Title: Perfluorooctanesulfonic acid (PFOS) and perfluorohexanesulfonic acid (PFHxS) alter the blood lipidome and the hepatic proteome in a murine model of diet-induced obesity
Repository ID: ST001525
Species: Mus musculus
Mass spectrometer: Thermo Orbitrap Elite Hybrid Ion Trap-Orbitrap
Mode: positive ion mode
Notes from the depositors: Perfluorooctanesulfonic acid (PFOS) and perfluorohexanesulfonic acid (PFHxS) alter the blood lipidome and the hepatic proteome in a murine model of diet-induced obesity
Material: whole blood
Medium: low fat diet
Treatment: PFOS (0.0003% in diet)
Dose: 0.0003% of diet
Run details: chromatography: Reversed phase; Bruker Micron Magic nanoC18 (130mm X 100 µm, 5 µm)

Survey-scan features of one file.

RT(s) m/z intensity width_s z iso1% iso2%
315 875.181 8.3e2 15 - - -
320 448.099 1.1e3 94 - - -
323 430.888 2.3e4 7 - - -
323 432.885 2.1e4 7 1 9 39
323 428.891 1.2e4 7 - - -
323 452.870 7.2e3 7 - - -
323 454.867 5.8e3 7 - - -
323 450.873 3.9e3 7 - - -
323 436.879 1.8e3 10 - - -
325 653.124 3.4e3 165 - - -
325 671.152 8.9e2 29 - - -
328 1072.307 1.8e4 11 1 81 67
328 1037.270 1.7e4 11 1 98 84
328 850.251 7.3e3 11 1 69 58
328 1112.289 5.6e3 11 1 87 -
328 963.251 4.0e3 30 - - -
328 1221.345 4.0e3 13 - - -
328 1077.262 3.9e3 9 1 91 75
328 1146.325 3.8e3 31 - - -
328 998.288 3.6e3 30 1 93 81
328 1075.286 3.2e3 9 1 85 48
328 1188.306 3.0e3 12 - - -
328 1024.218 2.8e3 7 - - -
328 1259.326 2.6e3 11 - - -
328 1074.285 2.5e3 9 - - -
328 776.232 2.1e3 28 1 63 51
328 1263.324 2.0e3 30 - - -
328 852.230 1.8e3 14 - - -
328 855.207 1.7e3 30 - - -
328 702.214 1.7e3 28 - - -
328 1172.257 1.5e3 9 - - -
328 1026.217 1.5e3 13 - - -
328 1097.237 1.4e3 20 1 98 79
328 1103.283 1.2e3 15 1 61 -
328 1080.240 1.2e3 14 - - -
328 926.268 1.1e3 21 1 78 -
328 1056.275 1.0e3 23 1 97 -
328 1102.281 9.8e2 18 - - -
328 1116.286 9.5e2 39 1 54 -
328 1000.267 9.0e2 23 - - -
328 1245.274 8.8e2 15 - - -
328 949.199 8.4e2 24 - - -
328 1004.245 8.2e2 33 - - -
328 857.206 8.2e2 17 - - -
328 1088.302 7.9e2 10 - - -
329 595.137 2.8e3 11 - - -
329 670.154 1.1e3 19 - - -
329 854.248 1.1e3 28 - - -
329 523.114 1.0e3 115 - - -
329 358.049 8.2e2 34 - - -
329 548.107 7.9e2 15 2 83 -
337 853.249 2.4e3 19 - - -
337 628.195 1.6e3 36 - - -
337 703.213 1.1e3 22 - - -
337 1058.275 7.7e2 33 - - -
340 1149.326 2.8e3 17 - - -
340 547.618 1.7e3 39 2 108 -
340 819.211 7.9e2 41 - - -
344 1259.325 2.7e3 18 1 102 96
344 1002.287 8.7e2 24 - - -
344 967.249 8.1e2 41 - - -
347 1075.307 7.9e3 21 1 53 23
347 1147.326 4.1e3 17 1 85 -
347 1185.307 3.9e3 17 1 108 96
347 1111.289 3.8e3 17 - - -
347 1220.344 3.3e3 17 - - -
347 1222.345 3.2e3 17 - - -
347 965.250 3.0e3 30 - - -
347 1114.287 3.0e3 17 1 62 -
347 964.252 2.9e3 28 - - -
347 1294.363 1.8e3 17 1 127 -
347 1189.305 1.7e3 33 1 52 -
347 1150.326 1.4e3 28 - - -
347 981.279 8.3e2 39 - - -
348 1298.362 9.1e2 24 - - -
357 452.870 2.7e3 6 - - -
357 454.867 2.1e3 16 - - -
361 434.882 3.2e3 18 - - -
361 456.864 8.6e2 14 - - -
362 428.891 4.4e3 18 - - -
362 358.071 1.4e3 87 - - -
366 431.891 9.8e2 14 - - -
366 436.879 9.6e2 8 - - -
381 702.803 7.7e2 131 - - -
384 430.888 7.9e3 10 - - -
384 432.885 6.4e3 10 - - -
401 1037.270 3.5e3 11 - - -
403 1222.346 9.8e2 15 1 66 -
404 430.888 1.4e4 7 1 11 82
404 428.891 7.5e3 6 - - -
404 434.882 4.6e3 7 - - -
404 452.870 4.4e3 7 - - -
404 454.867 3.0e3 7 - - -
404 450.873 2.2e3 8 - - -
404 456.864 1.0e3 15 - - -
406 436.879 8.8e2 11 - - -
406 1220.346 8.6e2 15 - - -
409 708.820 9.7e2 10 - - -
414 597.152 8.5e2 28 - - -
421 452.870 2.6e3 10 - - -
